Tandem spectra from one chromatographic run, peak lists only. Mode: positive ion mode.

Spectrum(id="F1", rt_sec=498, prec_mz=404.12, mz_array=np.array([89.9755,97.0299,149.0466,150.0474,151.0259,151.0438,152.0253,153.0229,167.0579,169.0375,177.0075,293.8459,360.2415,361.2471]), intensity_array=np.array([7,47,100,29,43,25,12,7,8,8,6,7,8,7]))

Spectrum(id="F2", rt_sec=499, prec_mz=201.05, mz_array=np.array([55.0558,57.0713,67.0558,69.0714,74.0615,88.0775,95.0873,96.9394,98.9859,102.0931,109.1028,114.9500,137.9659,159.9484]), intensity_array=np.array([15,46,40,45,17,100,31,18,59,44,16,32,38,15]))

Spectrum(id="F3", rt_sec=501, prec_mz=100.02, mz_array=np.array([52.9858,53.0400,55.0558,56.9664,58.0302,58.0667,59.0505,69.0350,71.0506,81.0714,83.0508,83.0873]), intensity_array=np.array([5,6,100,6,7,8,7,12,7,50,44,48]))

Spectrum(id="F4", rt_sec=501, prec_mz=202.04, mz_array=np.array([56.9663,67.0558,68.9987,72.9388,84.9613,90.9495,95.0872,98.9858,104.9652,115.0409,133.0518,157.0517,161.0143,175.0347]), intensity_array=np.array([37,32,31,52,100,30,32,46,52,87,38,48,29,28]))

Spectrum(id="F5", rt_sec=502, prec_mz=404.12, mz_array=np.array([75.0276,97.0300,113.8764,135.1268,149.0470,150.0478,151.0260,151.0442,152.0265,167.0579,260.8474,360.2415,361.2424,362.3323]), intensity_array=np.array([6,46,6,6,100,27,41,23,8,13,5,28,42,6]))

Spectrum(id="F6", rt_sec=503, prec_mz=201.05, mz_array=np.array([55.0557,57.0713,67.0557,69.0715,81.0714,88.0774,96.9393,98.9857,102.0929,114.9496,138.0344,159.9479,170.1564]), intensity_array=np.array([22,57,24,21,17,100,26,20,24,15,14,16,15]))

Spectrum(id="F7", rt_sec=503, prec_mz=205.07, mz_array=np.array([56.9663,57.0713,65.0402,72.8802,85.0304,113.8746,121.0304,136.9232,149.0252,154.9343]), intensity_array=np.array([9,21,4,4,5,5,21,5,100,8]))

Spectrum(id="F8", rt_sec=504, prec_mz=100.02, mz_array=np.array([53.0402,55.0558,56.9663,58.0665,59.0507,69.0351,71.0507,79.0559,81.0716,82.0667,82.0748,83.0509,83.0873]), intensity_array=np.array([4,100,8,9,20,25,11,7,50,5,7,46,59]))

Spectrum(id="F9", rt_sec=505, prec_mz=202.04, mz_array=np.array([55.0556,67.0559,72.9388,81.0714,84.9613,95.0872,104.9651,109.1027,114.9502,115.0407,129.0203,133.0510,137.9659,157.0521]), intensity_array=np.array([78,28,32,29,97,24,100,24,40,35,30,42,33,44]))

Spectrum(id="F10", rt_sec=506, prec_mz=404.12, mz_array=np.array([54.9711,72.8813,97.0302,113.8765,130.8800,133.9895,149.0467,150.0474,151.0258,151.0441,152.0267,360.2422,361.2439,362.2430]), intensity_array=np.array([5,6,65,7,7,6,100,40,64,9,8,12,26,10]))

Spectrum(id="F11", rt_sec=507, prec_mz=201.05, mz_array=np.array([55.0557,57.0714,67.0557,69.0715,75.0276,79.0559,80.9665,88.0774,89.9745,102.0931,137.9665,141.9374,156.9848,159.9474]), intensity_array=np.array([49,51,47,45,25,26,26,100,36,44,59,28,34,32]))

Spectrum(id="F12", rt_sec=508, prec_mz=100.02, mz_array=np.array([55.0559,56.9663,58.0666,59.0505,62.8942,69.0351,71.0508,72.8800,79.0557,79.9681,81.0715,83.0509,83.0873,91.0711]), intensity_array=np.array([100,7,8,9,4,24,8,5,10,5,40,29,50,6]))

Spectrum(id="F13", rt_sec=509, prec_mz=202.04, mz_array=np.array([55.0557,56.9663,68.9989,69.0712,72.9388,79.0555,81.0716,84.9614,95.0873,98.9857,104.9653,133.0512,137.9653,157.0526]), intensity_array=np.array([29,30,30,24,50,22,44,100,31,29,89,34,25,37]))

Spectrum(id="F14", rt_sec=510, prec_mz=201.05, mz_array=np.array([55.0557,57.0714,67.0558,69.0716,72.8811,81.0714,84.9612,88.0773,96.9395,98.9860,102.0930,114.9501,137.9662,138.9740]), intensity_array=np.array([29,85,60,23,16,59,16,100,44,61,57,23,64,16]))

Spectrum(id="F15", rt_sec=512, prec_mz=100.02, mz_array=np.array([55.0559,56.9664,57.0347,58.0667,59.0507,69.0351,71.0507,77.0088,79.0560,81.0716,83.0512,83.0872,89.9746]), intensity_array=np.array([100,10,6,10,19,14,11,8,13,61,55,54,9]))

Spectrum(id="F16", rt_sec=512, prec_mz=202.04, mz_array=np.array([55.0557,57.0714,67.0558,68.9987,72.9388,81.0718,84.9613,98.9861,104.9650,114.9498,115.0409,133.0512,137.9666,157.0518]), intensity_array=np.array([46,31,31,30,82,35,99,35,100,45,91,38,48,46]))

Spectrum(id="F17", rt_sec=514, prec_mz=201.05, mz_array=np.array([55.0556,57.0713,67.0556,69.0713,74.0617,81.0714,84.9613,88.0776,95.0872,96.9392,98.9858,102.0929,114.9497,137.9659]), intensity_array=np.array([25,64,56,48,29,53,49,100,54,25,67,30,56,48]))

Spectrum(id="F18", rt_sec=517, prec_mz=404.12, mz_array=np.array([72.8815,75.9756,89.9759,97.0299,149.0467,150.0470,151.0264,151.0438,152.0269,169.0368,360.2431,361.2441]), intensity_array=np.array([8,7,13,67,100,16,45,11,12,9,14,36]))

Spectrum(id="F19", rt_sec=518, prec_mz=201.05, mz_array=np.array([57.0714,67.0556,70.0748,72.8817,78.0651,81.0136,88.0774,102.0932,113.8750,114.9496,137.9661,159.9499]), intensity_array=np.array([23,19,18,14,16,18,100,25,17,17,25,19]))

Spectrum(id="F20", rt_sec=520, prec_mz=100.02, mz_array=np.array([55.0559,56.9663,58.0130,58.0665,79.0565,81.0715,83.0509,83.0874,89.9763]), intensity_array=np.array([100,13,8,9,12,66,55,78,13]))

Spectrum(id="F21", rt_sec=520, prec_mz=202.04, mz_array=np.array([55.0557,56.9662,67.0557,72.9387,81.0717,84.9613,98.9857,104.9653,115.0408,129.0200,133.0517,137.9661,157.0520,175.0350]), intensity_array=np.array([42,36,42,47,38,84,43,88,35,100,45,40,34,46]))

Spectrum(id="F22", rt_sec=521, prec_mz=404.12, mz_array=np.array([72.8802,75.0278,89.9766,97.0301,149.0466,150.0472,151.0262,151.0440,152.0263,167.0579,185.0090,244.8428,360.2441,361.2435]), intensity_array=np.array([7,7,6,61,100,39,92,14,16,8,7,7,11,37]))

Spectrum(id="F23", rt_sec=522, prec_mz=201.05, mz_array=np.array([55.0557,56.9664,57.0714,67.0559,69.0715,70.0748,81.0717,88.0774,95.0873,98.9863,102.0933,114.9585,137.9663,184.0083]), intensity_array=np.array([25,25,50,41,45,25,22,100,39,27,35,26,74,23]))

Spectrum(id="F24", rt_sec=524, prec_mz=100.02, mz_array=np.array([55.0194,55.0558,56.9662,58.0667,59.0505,69.0351,71.0508,79.0557,80.8999,81.0715,83.0508,83.0872,89.9779]), intensity_array=np.array([6,100,7,10,16,13,9,11,6,41,35,63,8]))

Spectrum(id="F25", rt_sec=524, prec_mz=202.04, mz_array=np.array([56.9663,68.9987,69.0715,72.9387,81.0718,84.9613,87.0093,95.0873,98.9860,104.9649,129.0201,133.0512,157.0518,175.0353]), intensity_array=np.array([48,55,60,46,50,72,42,44,68,100,43,70,64,43]))

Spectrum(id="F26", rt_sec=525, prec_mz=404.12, mz_array=np.array([89.9752,97.0303,113.8751,149.0469,150.0464,151.0261,151.0440,152.0266,167.0580,169.0381,171.0348,360.2415,361.2437,362.2416]), intensity_array=np.array([5,43,6,100,35,49,10,11,7,9,7,34,29,11]))

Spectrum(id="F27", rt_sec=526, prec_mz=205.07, mz_array=np.array([56.9662,57.0715,121.0302,136.9236,149.0252,154.9343,172.9449]), intensity_array=np.array([8,19,14,7,100,10,9]))

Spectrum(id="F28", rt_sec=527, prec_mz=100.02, mz_array=np.array([55.0558,58.0667,59.0506,69.0352,69.9076,71.0507,79.0558,81.0716,83.0508,83.0873]), intensity_array=np.array([100,10,10,14,8,11,8,46,53,70]))

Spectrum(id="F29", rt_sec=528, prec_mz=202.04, mz_array=np.array([56.9663,67.0557,79.0557,83.0508,84.9614,98.9856,104.9651,113.8756,114.9500,114.9579,115.0412,133.0512,137.9661,157.0522]), intensity_array=np.array([26,30,28,25,100,27,57,27,34,31,39,39,26,45]))

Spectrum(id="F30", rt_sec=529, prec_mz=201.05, mz_array=np.array([57.0712,69.0710,72.8820,84.9618,88.0775,89.9771,98.9858,102.0930,113.8769,137.9660,154.0883,159.9460]), intensity_array=np.array([61,59,49,54,100,60,58,54,77,84,62,59]))

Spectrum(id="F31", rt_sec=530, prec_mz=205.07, mz_array=np.array([56.9663,57.0715,121.0301,136.9235,149.0252,150.0287,154.9338]), intensity_array=np.array([5,21,11,5,100,5,10]))

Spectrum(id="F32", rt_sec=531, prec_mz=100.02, mz_array=np.array([55.0559,56.9662,58.0667,59.0506,69.0350,71.0508,76.8941,81.0715,83.0508,83.0872]), intensity_array=np.array([100,14,13,15,12,14,8,56,45,65]))

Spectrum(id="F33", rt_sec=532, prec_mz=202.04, mz_array=np.array([56.9661,67.0558,68.9985,72.9389,81.0717,84.9614,98.9857,104.9649,108.0464,114.9504,129.0205,133.0520,157.0521,175.0349]), intensity_array=np.array([69,63,87,64,74,99,99,84,71,67,64,84,100,81]))

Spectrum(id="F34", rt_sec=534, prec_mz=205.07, mz_array=np.array([56.9662,57.0715,65.0401,121.0303,136.9238,149.0252,154.9344]), intensity_array=np.array([6,22,5,12,5,100,7]))

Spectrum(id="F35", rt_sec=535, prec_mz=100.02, mz_array=np.array([53.0399,55.0558,56.9664,58.0303,58.0665,58.9903,59.0508,69.0350,71.0506,79.0558,81.0715,83.0508,83.0873,89.9720]), intensity_array=np.array([10,100,9,9,10,6,28,16,13,9,56,54,75,10]))

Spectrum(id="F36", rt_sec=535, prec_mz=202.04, mz_array=np.array([56.9663,67.0558,72.9386,75.0275,81.0715,84.9614,98.9859,104.9650,115.0409,129.0210,133.0511,137.9666,157.0518,175.0344]), intensity_array=np.array([32,36,33,26,28,100,44,25,29,27,34,43,88,31]))

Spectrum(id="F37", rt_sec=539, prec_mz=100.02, mz_array=np.array([55.0558,58.0301,58.0667,59.0508,71.0509,79.0558,81.0716,83.0508,83.0872,89.9757]), intensity_array=np.array([100,9,11,8,17,8,43,44,42,9]))

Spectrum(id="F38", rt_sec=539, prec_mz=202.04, mz_array=np.array([56.9663,67.0558,68.9987,81.0717,84.9615,93.0719,98.9864,114.9505,115.0410,133.0517,137.9660,157.0519,159.9482,175.0351]), intensity_array=np.array([28,26,34,36,100,30,27,41,44,87,30,44,28,79]))

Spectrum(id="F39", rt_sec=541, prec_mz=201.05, mz_array=np.array([55.0558,57.0714,67.0557,75.1015,84.9614,88.0774,96.9393,98.9858,128.1028,137.9659,156.9854,159.9487,175.0343,176.0875]), intensity_array=np.array([21,17,26,16,31,100,17,34,20,34,22,26,20,19]))

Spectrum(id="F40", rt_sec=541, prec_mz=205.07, mz_array=np.array([56.9662,57.0715,121.0306,149.0252,150.0288,154.9343]), intensity_array=np.array([8,21,13,100,4,9]))

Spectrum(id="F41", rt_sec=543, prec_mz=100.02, mz_array=np.array([55.0558,72.8792,81.0715,81.8983,83.0507,83.0871]), intensity_array=np.array([100,14,26,14,28,62]))

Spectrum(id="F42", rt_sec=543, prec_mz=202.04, mz_array=np.array([55.0557,56.9663,67.0558,68.9986,72.9388,84.9614,91.0559,98.9858,104.9648,115.0408,133.0513,137.9659,157.0512,175.0347]), intensity_array=np.array([42,33,34,23,22,100,22,32,32,30,25,34,41,63]))

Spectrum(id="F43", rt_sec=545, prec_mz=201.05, mz_array=np.array([55.0557,57.0712,67.0560,69.0715,70.0745,74.0616,81.0713,88.0773,98.9858,102.0927,114.9503,137.9660,159.9484,175.0340]), intensity_array=np.array([19,73,20,31,22,21,29,100,64,28,25,58,16,16]))

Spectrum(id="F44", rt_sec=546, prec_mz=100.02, mz_array=np.array([55.0558,59.0506,81.0716,83.0508,83.0871]), intensity_array=np.array([100,17,48,65,81]))

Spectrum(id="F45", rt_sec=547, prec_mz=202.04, mz_array=np.array([55.0556,56.9663,67.0557,68.9987,75.0277,81.0713,84.9612,101.0616,114.9585,115.0407,133.0511,137.9659,157.0517,175.0351]), intensity_array=np.array([33,46,40,32,37,40,100,31,30,42,49,50,92,48]))

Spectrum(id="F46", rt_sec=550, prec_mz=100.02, mz_array=np.array([53.0403,55.0558,59.0506,69.0350,71.0508,72.8805,81.0332,81.0716,83.0509,83.0872]), intensity_array=np.array([8,100,14,9,10,11,8,41,39,58]))

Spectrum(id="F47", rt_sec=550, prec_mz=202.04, mz_array=np.array([55.0556,56.9662,67.0556,75.0279,84.9613,98.9860,104.9652,114.9499,115.0404,129.0201,133.0513,137.9660,157.0518,175.0349]), intensity_array=np.array([23,24,26,23,100,30,23,31,29,28,28,23,65,73]))

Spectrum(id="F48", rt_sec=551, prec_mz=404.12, mz_array=np.array([56.9662,89.9779,97.0300,113.8833,149.0468,150.0477,151.0257,151.0441,169.0369,193.0671,282.9569,336.9873,360.2399,361.2448]), intensity_array=np.array([8,8,51,7,100,15,64,8,12,7,9,9,55,37]))

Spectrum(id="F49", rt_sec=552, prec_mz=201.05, mz_array=np.array([55.0559,57.0713,67.0557,69.0715,74.0616,81.0718,88.0773,95.0875,96.9395,98.9860,102.0931,114.9502,137.9662,159.9471]), intensity_array=np.array([41,54,49,28,24,26,100,28,21,60,71,25,74,39]))

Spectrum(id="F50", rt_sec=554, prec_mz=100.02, mz_array=np.array([55.0557,58.0662,71.0508,72.8802,81.0356,81.0718,83.0509,83.0874]), intensity_array=np.array([100,11,18,13,12,25,49,77]))

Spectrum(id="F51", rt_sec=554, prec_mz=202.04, mz_array=np.array([55.0557,56.9662,57.0713,67.0558,75.0277,81.0715,84.9615,87.0094,115.0409,133.0511,137.9660,157.0516,161.0142,175.0349]), intensity_array=np.array([27,49,19,24,25,23,100,18,21,54,46,53,20,48]))

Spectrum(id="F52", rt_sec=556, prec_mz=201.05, mz_array=np.array([55.0557,56.9663,57.0713,67.0558,69.0715,74.0616,81.0714,84.9613,88.0775,96.9392,102.0933,114.9502,137.9659,175.0348]), intensity_array=np.array([21,15,54,23,41,20,40,21,100,24,43,42,47,21]))

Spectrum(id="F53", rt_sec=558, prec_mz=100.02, mz_array=np.array([53.0398,55.0558,56.0509,56.9662,58.0305,58.0667,59.0507,69.0350,71.0508,72.8804,79.0558,81.0716,83.0509,83.0873]), intensity_array=np.array([8,100,5,12,7,13,11,10,7,6,6,28,45,63]))

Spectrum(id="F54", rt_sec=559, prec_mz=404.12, mz_array=np.array([75.0277,97.0303,113.8754,149.0468,150.0468,151.0263,151.0446,152.0263,167.0572,170.0386,360.2423,361.2428]), intensity_array=np.array([9,67,6,100,32,45,8,8,7,5,11,29]))

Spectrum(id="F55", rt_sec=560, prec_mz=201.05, mz_array=np.array([55.0558,57.0712,67.0558,69.0714,74.0615,81.0717,84.9613,88.0774,98.9860,102.0929,108.0464,114.9500,137.9657,175.0347]), intensity_array=np.array([36,54,41,49,21,21,20,100,27,26,24,42,46,46]))

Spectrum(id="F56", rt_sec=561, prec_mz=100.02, mz_array=np.array([55.0558,58.0667,59.0507,69.0351,71.0507,79.0558,79.9913,81.0717,83.0508,83.0872,83.9051,96.8750]), intensity_array=np.array([100,12,17,21,15,14,9,24,28,70,10,9]))

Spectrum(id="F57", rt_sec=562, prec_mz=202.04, mz_array=np.array([56.9662,67.0557,75.0277,81.0713,84.9614,87.0093,98.9859,114.9502,114.9580,115.0406,133.0514,137.9660,157.0512,175.0351]), intensity_array=np.array([28,29,29,28,100,24,36,29,35,38,73,82,94,88]))

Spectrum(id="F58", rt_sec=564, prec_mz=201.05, mz_array=np.array([55.0558,57.0712,67.0556,69.0713,81.0715,84.9612,88.0773,96.9394,98.9858,102.0929,114.9501,137.9660,159.9480,175.0340]), intensity_array=np.array([26,44,18,40,22,45,100,46,57,52,73,54,21,37]))

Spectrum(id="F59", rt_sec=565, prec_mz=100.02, mz_array=np.array([55.0558,56.9238,56.9662,58.0667,59.0506,69.0354,71.0510,81.0715,83.0507,83.0873,89.9755]), intensity_array=np.array([100,7,20,10,14,9,9,40,24,66,14]))

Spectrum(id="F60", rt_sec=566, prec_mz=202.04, mz_array=np.array([55.0556,56.9664,68.9986,81.0718,84.9613,95.0868,101.9516,105.0203,114.9502,115.0407,133.0518,157.0516,161.0135,175.0346]), intensity_array=np.array([28,29,33,25,100,25,26,26,30,31,33,83,25,79]))

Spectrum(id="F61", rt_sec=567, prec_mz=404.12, mz_array=np.array([74.0982,97.0301,148.1372,149.0468,150.0469,151.0264,151.0433,152.0262,177.9018,274.3224,360.2392,361.2463,399.1199]), intensity_array=np.array([6,52,6,100,24,42,13,10,6,7,10,35,8]))

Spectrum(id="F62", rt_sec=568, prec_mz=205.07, mz_array=np.array([50.8986,56.9663,57.0714,65.0402,68.8898,81.0332,121.0304,149.0252,173.8032,177.8697]), intensity_array=np.array([4,8,12,6,5,7,25,100,6,5]))

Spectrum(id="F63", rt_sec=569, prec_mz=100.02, mz_array=np.array([53.0402,55.0559,69.0351,79.0557,81.0715,83.0508,83.0872]), intensity_array=np.array([9,100,21,16,70,74,65]))

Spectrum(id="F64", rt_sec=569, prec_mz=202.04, mz_array=np.array([56.9662,67.0558,69.0713,75.0277,81.0714,84.9614,96.9392,114.9498,115.0408,129.0200,133.0509,137.9662,157.0517,175.0348]), intensity_array=np.array([25,54,23,29,45,100,23,29,48,22,25,67,79,96]))

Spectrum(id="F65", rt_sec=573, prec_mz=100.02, mz_array=np.array([53.0401,55.0197,55.0558,56.9664,58.0667,59.0506,62.9729,69.0351,71.0509,79.0560,81.0715,83.0508,83.0872,89.9735]), intensity_array=np.array([6,5,100,17,14,17,6,16,10,7,39,45,69,8]))

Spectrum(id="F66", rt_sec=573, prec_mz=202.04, mz_array=np.array([56.9662,67.0557,68.9986,75.0277,81.0716,84.9614,104.9658,113.8788,115.0410,133.0513,137.9669,157.0522,161.0144,175.0348]), intensity_array=np.array([38,95,36,29,41,94,27,26,82,49,35,92,27,100]))

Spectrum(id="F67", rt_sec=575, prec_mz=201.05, mz_array=np.array([57.0713,69.0714,70.0745,74.0617,81.0715,84.9615,88.0772,95.0873,98.9858,102.0931,108.0460,114.9498,137.9662,159.9482]), intensity_array=np.array([25,42,22,21,23,23,100,26,48,63,22,61,53,42]))

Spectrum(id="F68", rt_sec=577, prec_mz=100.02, mz_array=np.array([55.0559,56.9663,58.0666,59.0506,69.0351,71.0506,72.0306,72.8809,74.9929,79.0557,81.0715,83.0507,83.0873]), intensity_array=np.array([100,14,14,15,10,9,7,7,6,10,31,45,81]))

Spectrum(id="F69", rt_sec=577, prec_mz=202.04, mz_array=np.array([55.0558,56.9663,68.9987,75.0278,84.9614,98.9859,109.1024,114.9503,115.0408,133.0515,137.9659,157.0520,161.0139,175.0352]), intensity_array=np.array([22,19,26,21,100,18,16,19,30,17,21,28,25,80]))

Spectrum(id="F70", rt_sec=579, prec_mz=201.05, mz_array=np.array([74.0620,75.8921,88.0773,89.9771,95.9380,103.0554,113.8778,137.0827,137.9662,193.0064]), intensity_array=np.array([41,34,72,76,41,44,59,45,100,50]))

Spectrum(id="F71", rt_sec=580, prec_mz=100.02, mz_array=np.array([53.0401,55.0558,56.9663,58.0301,58.0667,59.0507,69.0353,71.0508,73.0296,78.0398,79.0560,81.0716,83.0509,83.0873]), intensity_array=np.array([8,100,15,7,11,17,9,10,8,7,11,48,41,90]))

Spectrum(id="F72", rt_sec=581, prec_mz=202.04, mz_array=np.array([56.9663,67.0558,75.0276,81.0716,84.9612,95.0873,98.9859,108.0463,114.9502,115.0407,133.0516,137.9665,157.0515,175.0349]), intensity_array=np.array([30,26,20,18,100,19,24,20,30,23,72,27,26,88]))

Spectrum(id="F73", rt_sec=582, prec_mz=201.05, mz_array=np.array([55.0557,57.0713,67.0559,69.0715,84.9615,88.0774,95.0874,101.0620,102.0928,108.0464,114.9500,137.9659,159.9483,175.0353]), intensity_array=np.array([28,24,41,32,38,100,27,25,30,26,34,45,33,65]))

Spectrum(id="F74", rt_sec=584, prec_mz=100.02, mz_array=np.array([53.0401,55.0558,56.9662,58.0303,58.0665,59.0507,69.0351,71.0506,79.0560,81.0716,82.0753,83.0507,83.0872]), intensity_array=np.array([5,100,27,5,22,9,12,9,9,42,5,38,74]))

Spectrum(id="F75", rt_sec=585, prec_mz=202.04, mz_array=np.array([55.0557,56.9663,67.0557,68.9987,72.9387,75.0277,84.9614,96.9393,108.0462,109.1033,115.0407,137.9657,157.0520,175.0350]), intensity_array=np.array([28,29,21,30,23,33,100,21,23,19,32,30,59,82]))

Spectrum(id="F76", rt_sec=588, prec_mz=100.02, mz_array=np.array([53.0401,55.0558,56.9662,58.0302,58.0667,59.0507,69.0350,71.0507,79.0557,81.0716,82.0749,83.0508,83.0872]), intensity_array=np.array([7,100,23,7,23,25,18,18,16,38,5,33,79]))

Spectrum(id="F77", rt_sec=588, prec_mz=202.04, mz_array=np.array([56.9663,67.0555,72.8797,72.9390,75.0278,80.9714,84.9612,104.9649,115.0412,129.0726,133.0519,151.1267,157.0511,175.0350]), intensity_array=np.array([28,23,23,22,26,24,84,21,31,25,32,21,29,100]))

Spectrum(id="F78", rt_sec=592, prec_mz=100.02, mz_array=np.array([55.0557,58.0667,79.0558,81.0717,83.0511,83.0873,89.9777]), intensity_array=np.array([100,13,11,26,19,30,16]))

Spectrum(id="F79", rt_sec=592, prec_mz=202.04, mz_array=np.array([55.0557,56.9662,67.0557,68.9988,81.0717,84.9615,101.9515,115.0405,133.0516,137.9666,150.9747,157.0517,161.0144,175.0350]), intensity_array=np.array([30,25,24,32,27,98,28,66,71,26,23,36,32,100]))

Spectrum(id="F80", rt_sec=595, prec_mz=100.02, mz_array=np.array([55.0559,72.8820,81.0714,83.0873]), intensity_array=np.array([100,12,17,61]))

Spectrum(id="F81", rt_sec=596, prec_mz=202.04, mz_array=np.array([56.9663,67.0559,84.9613,98.9860,101.9516,108.0461,114.9503,115.0406,129.0201,133.0513,137.9662,157.0517,159.9478,175.0348]), intensity_array=np.array([25,17,100,26,22,17,16,17,16,20,19,44,25,70]))

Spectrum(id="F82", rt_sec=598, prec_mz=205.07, mz_array=np.array([56.0759,56.9664,57.0713,65.0401,72.8763,72.8802,89.9755,121.0305,149.0250]), intensity_array=np.array([6,7,32,9,7,11,8,17,100]))

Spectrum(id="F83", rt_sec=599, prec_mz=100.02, mz_array=np.array([53.0401,55.0558,56.9663,58.0667,59.0505,69.0351,71.0508,79.0559,80.0591,81.0716,83.0508,83.0873]), intensity_array=np.array([6,100,29,22,24,11,9,5,5,31,31,66]))

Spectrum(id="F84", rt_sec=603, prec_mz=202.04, mz_array=np.array([56.9663,67.0558,68.9986,81.0717,84.9615,98.9859,101.9517,108.0463,114.9505,115.0404,129.0206,157.0521,161.0150,175.0347]), intensity_array=np.array([44,20,20,18,100,20,21,25,21,17,20,27,19,84]))

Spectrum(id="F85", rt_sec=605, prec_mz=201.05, mz_array=np.array([56.9662,67.0558,69.0714,81.0712,84.9617,88.0773,95.0874,96.9394,101.9511,102.0932,113.8736,114.9501,137.9666,175.0342]), intensity_array=np.array([40,39,76,32,78,100,27,32,27,49,27,38,48,86]))

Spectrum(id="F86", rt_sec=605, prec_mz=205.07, mz_array=np.array([57.0714,61.8892,75.0163,80.9000,113.8761,115.1502,121.0304,149.0250]), intensity_array=np.array([15,7,6,7,7,8,9,100]))

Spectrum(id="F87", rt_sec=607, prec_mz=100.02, mz_array=np.array([55.0558,58.0668,69.0351,80.9524,81.0715,83.0874,89.9763]), intensity_array=np.array([100,12,11,8,17,70,11]))

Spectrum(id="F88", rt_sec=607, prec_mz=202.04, mz_array=np.array([56.9662,67.0557,69.0716,75.0276,81.0716,83.0509,84.9613,108.0460,114.9502,115.0407,137.9662,157.0518,161.0139,175.0348]), intensity_array=np.array([21,28,16,17,26,15,100,19,21,55,25,23,18,91]))

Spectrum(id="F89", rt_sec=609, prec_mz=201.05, mz_array=np.array([56.9663,57.0713,67.0558,69.0715,72.8790,84.9613,88.0774,95.0872,108.0461,113.8753,113.9656,114.9501,137.9662,175.0351]), intensity_array=np.array([58,32,35,57,23,68,100,23,68,26,24,54,98,58]))

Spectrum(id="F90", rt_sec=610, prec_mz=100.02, mz_array=np.array([55.0557,56.9664,58.0667,59.0506,81.0716,83.0874]), intensity_array=np.array([100,20,18,16,20,100]))

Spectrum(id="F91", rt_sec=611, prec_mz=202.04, mz_array=np.array([55.0558,72.8808,81.0713,84.9612,90.0288,101.9514,108.0458,115.0408,133.0526,137.9662,157.0523,161.0144,175.0347,194.0988]), intensity_array=np.array([23,22,32,100,23,20,30,32,20,27,41,30,90,21]))

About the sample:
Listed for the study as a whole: Bacteria, Fungi
Instrument: Q Exactive Plus
This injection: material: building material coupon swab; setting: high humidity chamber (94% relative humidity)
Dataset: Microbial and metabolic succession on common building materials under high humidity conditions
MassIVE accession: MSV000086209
